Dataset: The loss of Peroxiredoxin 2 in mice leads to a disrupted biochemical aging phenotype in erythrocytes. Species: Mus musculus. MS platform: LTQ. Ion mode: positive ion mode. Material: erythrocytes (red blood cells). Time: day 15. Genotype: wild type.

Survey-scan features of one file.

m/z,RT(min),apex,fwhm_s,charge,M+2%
377.1,6.24,1.9e4,4,-,-
281.1,6.24,1.8e4,16,-,-
361.3,6.24,1.8e4,8,-,-
483.1,6.24,1.7e4,4,-,-
637.1,6.24,1.6e4,4,-,-
706.4,6.24,1.6e4,3,-,-
841.2,6.24,1.6e4,4,-,-
498.8,6.24,1.5e4,5,-,-
725.3,6.24,1.1e4,4,-,-
951.3,6.24,8.3e3,3,-,-
835.2,6.24,7.3e4,4,1,-
179.1,6.24,4.5e4,24,-,-
519.3,6.24,4.1e4,6,-,-
780.5,6.24,3.7e4,4,1,-
533.3,6.24,2.6e4,4,-,-
867.3,6.24,2.4e4,4,-,-
534.4,6.24,2.3e4,4,-,-
484.2,6.24,2.2e4,4,-,-
449.4,6.24,1.8e4,6,-,-
886.3,6.24,1.8e4,5,-,-
258.4,6.24,1.5e4,3,-,-
584.1,6.24,1.3e4,6,-,-
681.1,6.24,8.3e3,4,-,-
166.1,6.25,6.8e4,36,-,-
439.3,6.25,5.4e4,5,-,-
409.0,6.25,5.3e4,3,-,-
503.2,6.25,4.3e4,14,-,-
100.2,6.25,3.8e4,21,-,-
520.2,6.25,3.3e4,3,-,-
850.3,6.25,3.0e4,4,-,-
268.1,6.25,3.0e4,11,-,-
447.3,6.25,2.9e4,8,-,-
328.1,6.25,2.9e4,5,-,-
381.9,6.25,2.3e4,3,-,-
532.1,6.25,2.2e4,7,-,-
874.6,6.25,2.1e4,2,-,-
265.1,6.25,2.0e4,8,-,-
760.9,6.25,1.9e4,2,-,-
904.1,6.25,1.8e4,4,-,-
517.3,6.25,1.7e4,3,-,-
914.5,6.25,1.6e4,3,-,-
513.2,6.25,1.4e4,3,-,-
897.4,6.25,1.4e4,3,-,-
352.2,6.25,1.3e4,3,-,-
899.9,6.25,1.2e4,3,-,-
778.7,6.25,1.1e4,6,-,-
713.2,6.25,1.1e4,2,-,-
588.3,6.25,8.8e3,3,-,-
685.1,6.25,8.4e3,4,-,-
223.1,6.26,4.7e4,26,-,-
218.9,6.26,3.7e4,5,-,-
468.1,6.26,3.5e4,4,-,-
719.4,6.26,2.5e4,4,-,-
872.0,6.26,2.4e4,2,-,-
723.2,6.26,2.4e4,2,-,-
876.6,6.26,2.3e4,3,-,-
428.1,6.26,2.3e4,4,-,-
235.1,6.26,2.2e4,19,-,-
874.0,6.26,2.2e4,4,-,-
919.9,6.26,2.1e4,2,-,-
894.3,6.26,2.0e4,3,-,-
301.1,6.26,1.9e4,22,-,-
388.2,6.26,1.9e4,2,-,-
870.9,6.26,1.9e4,3,-,-
740.4,6.26,1.8e4,3,1,-
690.0,6.26,1.7e4,4,-,-
849.2,6.26,1.4e4,3,-,-
820.5,6.26,1.4e4,2,-,-
956.4,6.26,1.1e4,2,-,-
472.1,6.26,1.0e4,5,-,-
824.8,6.27,5.1e4,3,1,-
390.5,6.27,4.6e4,4,-,-
330.0,6.27,3.8e4,4,-,-
318.3,6.27,3.5e4,8,-,-
403.4,6.27,2.9e4,11,-,-
548.3,6.27,2.5e4,10,-,-
226.2,6.27,2.4e4,21,-,-
497.0,6.27,2.1e4,3,-,-
464.2,6.27,2.0e4,4,1,-
357.2,6.27,1.7e4,3,-,-
822.8,6.27,1.6e4,2,-,-
864.7,6.27,1.4e4,2,-,-
656.9,6.27,1.1e4,3,-,-
311.6,6.27,1.1e4,2,-,-
556.5,6.27,9.8e3,3,-,-
743.5,6.27,7.8e3,5,-,-
304.0,6.27,4.2e4,3,-,-
256.2,6.27,3.1e4,16,-,-
318.7,6.27,3.0e4,8,-,-
838.4,6.27,3.0e4,2,-,-
477.2,6.27,2.9e4,3,-,-
405.5,6.27,2.5e4,6,-,-
308.0,6.27,2.4e4,7,-,-
684.0,6.27,2.4e4,2,-,-
406.7,6.27,2.1e4,2,-,-
221.9,6.27,2.1e4,2,-,-
873.3,6.27,2.1e4,3,-,-
888.2,6.27,1.8e4,2,1,-
742.2,6.27,1.7e4,5,-,-
570.1,6.27,1.5e4,4,-,-
661.9,6.27,1.4e4,4,-,-
234.1,6.28,6.7e4,19,-,-
450.2,6.28,3.3e4,4,-,-
332.7,6.28,2.7e4,4,-,-
875.2,6.28,2.7e4,2,-,-
422.1,6.28,2.7e4,2,-,-
651.2,6.28,2.6e4,4,1,-
540.2,6.28,2.0e4,2,-,-
452.5,6.28,1.8e4,3,-,-
501.0,6.28,1.6e4,4,-,-
333.8,6.28,1.5e4,4,-,-
373.2,6.28,1.4e4,4,-,-
263.1,6.28,1.4e4,12,-,-
319.2,6.28,1.4e4,4,-,-
627.6,6.28,9.8e3,6,-,-
595.9,6.28,9.7e3,3,-,-
251.1,6.28,2.5e4,24,-,-
444.1,6.28,2.2e4,7,-,-
476.4,6.28,1.3e4,5,-,-
459.8,6.28,1.1e4,4,-,-
460.6,6.28,1.0e4,3,-,-
911.1,6.28,9.3e3,2,-,-
599.8,6.28,8.7e3,3,-,-
832.3,6.29,6.0e4,2,-,-
302.1,6.29,2.5e4,7,-,-
331.8,6.29,2.4e4,3,-,-
300.1,6.29,2.1e4,15,-,-
326.6,6.30,4.1e4,6,-,-
320.6,6.30,4.0e4,9,-,-
546.1,6.30,3.9e4,2,-,-
427.2,6.30,2.7e4,4,-,-
218.1,6.30,2.6e4,16,-,-
313.0,6.30,2.5e4,20,-,-
289.0,6.30,2.2e4,8,-,-
808.2,6.30,1.3e4,3,-,-
429.1,6.30,1.2e4,3,-,-
389.3,6.30,9.8e3,6,-,-
192.0,6.30,4.3e4,3,-,-
334.6,6.30,1.7e4,2,-,-
221.1,6.30,1.5e4,22,-,-
611.3,6.30,1.0e4,2,-,-
897.1,6.30,7.6e3,3,-,-
410.1,6.31,6.7e4,3,-,-
303.2,6.31,2.0e4,7,-,-
462.8,6.31,1.1e4,3,-,-
663.5,6.31,9.6e3,2,-,-
233.1,6.32,2.2e4,10,-,-
242.1,6.32,1.8e4,15,-,-
252.2,6.32,1.7e4,3,-,-
222.0,6.32,1.7e4,24,-,-
311.1,6.32,1.7e4,11,-,-
264.1,6.32,1.3e4,5,-,-
276.1,6.32,1.2e4,6,-,-
416.2,6.32,1.1e4,3,-,-
212.1,6.32,4.6e4,20,-,-
230.1,6.32,3.9e4,6,-,-
272.1,6.32,2.8e4,8,-,-
260.1,6.32,2.8e4,2,-,-
232.1,6.32,2.8e4,14,-,-
440.0,6.32,2.7e4,3,-,-
244.2,6.32,2.7e4,9,-,-
292.1,6.32,2.5e4,6,-,-
274.1,6.32,2.5e4,5,-,-
314.1,6.32,2.4e4,5,-,-
215.1,6.32,2.3e4,13,-,-
254.1,6.32,2.1e4,16,-,-
287.1,6.32,2.0e4,9,-,-
335.9,6.32,1.8e4,5,-,-
341.2,6.32,1.7e4,7,-,-
282.1,6.32,1.5e4,14,-,-
277.1,6.32,1.3e4,7,-,-
200.1,6.33,6.7e4,23,-,-
130.2,6.33,4.6e4,2,-,-
337.9,6.33,4.0e4,5,-,-
238.1,6.33,2.6e4,2,-,-
243.1,6.33,2.3e4,7,-,-
284.2,6.33,2.2e4,9,-,-
291.1,6.33,1.6e4,14,-,-
364.4,6.33,1.5e4,3,-,-
357.3,6.33,1.2e4,4,-,-
435.9,6.33,9.9e3,6,-,-
257.1,6.34,2.3e4,14,-,-
288.1,6.34,2.1e4,15,-,-
267.1,6.34,1.7e4,18,-,-
261.2,6.34,1.7e4,5,-,-
321.1,6.34,1.3e4,4,-,-
352.9,6.34,1.2e4,4,-,-
415.0,6.34,9.7e3,6,-,-
296.1,6.34,2.5e4,11,-,-
363.5,6.34,2.1e4,2,-,-
140.2,6.34,1.2e4,8,-,-
373.5,6.34,1.2e4,2,-,-
347.2,6.34,1.0e4,5,-,-
438.6,6.34,9.7e3,4,-,-
466.8,6.34,9.7e3,2,-,-
502.2,6.34,7.7e3,2,-,-
383.3,6.35,3.2e4,23,-,-
269.2,6.36,2.3e4,12,-,-
216.1,6.36,2.1e4,15,-,-
241.1,6.36,2.0e4,15,-,-
317.1,6.36,1.4e4,6,-,-
250.1,6.36,1.4e4,4,-,-
358.2,6.36,1.1e4,5,-,-
381.1,6.36,9.4e3,5,-,-
432.2,6.36,8.9e3,4,-,-
431.0,6.36,8.8e3,4,-,-
278.2,6.37,5.9e4,6,-,-
136.2,6.37,5.7e4,20,-,-
171.2,6.37,4.6e4,42,-,-
323.3,6.37,4.2e4,11,-,-
114.2,6.37,3.8e4,43,-,-
262.1,6.37,3.1e4,9,-,-
228.2,6.37,2.5e4,13,-,-
220.1,6.37,2.5e4,23,-,-
298.1,6.37,2.3e4,8,-,-
214.1,6.37,2.3e4,16,-,-
225.1,6.37,2.3e4,14,-,-
286.1,6.37,2.1e4,8,-,-
253.1,6.37,1.8e4,9,-,-
335.1,6.37,1.1e4,5,-,-
405.8,6.37,1.1e4,4,-,-
360.2,6.37,1.0e4,6,-,-
436.3,6.37,8.5e3,4,-,-
361.3,6.37,8.3e3,5,-,-
163.1,6.37,6.5e4,27,-,-
279.1,6.37,5.4e4,30,-,-
309.0,6.37,2.8e4,10,-,-
385.3,6.37,2.6e4,12,-,-
340.2,6.37,2.0e4,4,-,-
363.7,6.37,1.9e4,5,-,-
370.3,6.37,1.9e4,4,-,-
258.1,6.37,1.8e4,10,-,-
315.1,6.37,1.8e4,16,-,-
386.3,6.37,1.5e4,9,-,-
807.6,6.37,1.2e4,2,-,-
365.0,6.37,9.9e3,2,-,-
414.1,6.37,8.0e3,5,-,-
444.1,6.37,7.4e3,7,-,-
184.1,6.38,4.8e4,22,-,-
183.1,6.38,4.4e4,21,-,-
804.7,6.38,3.2e4,3,-,-
188.1,6.38,2.8e4,16,-,-
231.1,6.38,2.2e4,13,-,-
468.9,6.38,1.9e4,10,-,-
156.2,6.38,1.3e4,32,-,-
320.2,6.38,1.1e4,4,-,-
495.4,6.38,1.1e4,3,-,-
295.1,6.39,3.7e4,11,-,-
409.3,6.39,3.3e4,5,-,-
211.0,6.39,3.1e4,30,-,-
213.0,6.39,2.8e4,8,-,-
408.4,6.39,1.9e4,5,-,-
440.3,6.39,1.5e4,3,-,-
237.1,6.39,1.5e4,13,-,-
434.9,6.39,8.4e3,4,-,-
453.2,6.39,7.8e3,6,-,-
209.2,6.39,3.8e4,11,-,-
299.1,6.39,2.7e4,12,-,-
375.3,6.39,2.1e4,13,-,-
309.9,6.39,1.9e4,7,-,-
379.5,6.39,7.5e3,2,-,-
193.2,6.40,4.5e4,15,-,-
806.6,6.40,1.9e4,4,-,-
322.1,6.40,1.5e4,6,-,-
341.6,6.40,1.0e4,4,-,-
540.1,6.40,8.4e3,13,-,-
340.4,6.40,1.1e4,3,-,-
482.8,6.41,2.1e4,20,-,-
190.1,6.41,2.0e4,18,-,-
124.1,6.42,7.0e4,30,-,-
170.1,6.42,3.8e4,21,-,-
127.2,6.42,2.6e4,28,-,-
285.1,6.42,2.3e4,22,-,-
322.4,6.42,1.4e4,4,-,-
142.2,6.42,1.2e4,22,-,-
318.0,6.42,9.0e3,8,-,-
351.1,6.42,8.5e3,2,-,-
373.4,6.42,7.8e3,5,-,-
410.9,6.43,6.0e4,4,-,-
369.3,6.43,3.9e4,17,-,-
526.2,6.43,2.0e4,12,-,-
160.1,6.43,1.8e4,13,-,-
346.0,6.43,1.1e4,2,-,-
592.8,6.43,7.6e3,7,-,-
141.2,6.43,1.5e4,37,-,-
125.2,6.43,1.3e4,32,-,-
415.4,6.43,9.6e3,2,-,-
116.2,6.44,1.7e4,23,-,-
327.2,6.44,7.9e3,8,-,-
330.0,6.46,2.3e4,11,-,-
353.1,6.46,1.1e4,4,-,-
321.3,6.46,8.9e3,11,-,-
381.2,6.46,7.5e3,3,-,-
805.7,6.48,2.6e4,9,-,-
134.2,6.48,2.2e4,19,-,-
342.1,6.48,8.2e3,2,-,-
393.2,6.49,1.3e4,10,-,-
336.2,6.49,1.1e4,2,-,-
193.9,6.49,6.3e4,20,-,-
356.2,6.49,7.5e3,3,-,-
606.9,6.50,1.1e4,6,1,-
805.1,6.51,1.5e4,7,-,-
322.2,6.52,8.1e3,4,-,-
353.6,6.53,9.9e3,4,-,-
327.6,6.53,8.0e3,3,-,-
126.2,6.55,4.6e4,2,-,-
109.2,6.55,1.7e4,2,-,-
122.2,6.57,9.6e3,21,-,-
326.3,6.58,8.5e3,13,-,-
336.2,6.58,7.5e3,3,-,-
126.2,6.59,3.5e4,2,-,-
410.4,6.59,1.8e4,2,-,-
408.8,6.59,8.1e3,8,-,-
390.4,6.62,7.5e3,3,-,-
264.0,6.63,9.0e3,10,-,-
259.3,6.64,1.5e4,3,-,-
259.9,6.65,2.0e4,13,-,-
411.4,6.66,1.5e4,4,-,-
411.0,6.67,1.8e4,6,-,-
209.2,6.68,2.0e4,16,-,-
336.3,6.71,7.9e3,3,-,-
411.2,6.81,1.5e4,12,-,-
259.9,6.84,9.6e3,13,-,-
410.4,6.84,8.2e3,4,-,-
394.4,7.01,4.4e4,4,-,-
145.1,7.06,7.2e4,2,-,-
149.1,7.06,6.4e4,2,-,-
129.2,7.06,5.9e4,2,-,-
131.1,7.06,5.9e4,2,-,-
115.1,7.06,5.5e4,2,-,-
103.2,7.06,5.0e4,2,-,-
130.1,7.06,4.2e4,2,-,-
104.2,7.06,4.2e4,2,-,-
146.1,7.06,3.2e4,2,-,-
117.1,7.06,3.1e4,2,-,-
138.2,7.06,3.0e4,2,-,-
120.2,7.06,2.7e4,2,-,-
144.1,7.06,2.5e4,2,-,-
106.2,7.06,2.5e4,2,-,-
116.1,7.06,2.5e4,2,-,-
132.1,7.06,2.2e4,2,-,-
128.2,7.06,2.2e4,2,-,-
118.2,7.06,2.0e4,2,-,-
113.1,7.06,2.0e4,2,-,-
160.1,7.06,1.6e4,2,-,-
122.2,7.06,1.6e4,2,-,-
111.2,7.06,1.0e4,2,-,-
110.2,7.06,9.8e3,2,-,-
112.2,7.06,7.9e3,2,-,-
329.6,7.09,1.3e4,6,-,-
411.6,7.10,1.0e4,12,-,-
260.0,7.16,8.0e3,4,-,-
411.0,7.24,1.1e4,7,-,-
336.4,7.26,8.0e3,4,-,-
394.5,7.33,4.8e4,7,-,-
410.6,7.37,7.9e3,5,-,-
354.2,7.37,4.7e4,2,1,10
336.7,7.37,3.6e4,2,1,-
411.8,7.38,1.2e4,10,-,-
410.9,7.39,1.1e4,4,-,-
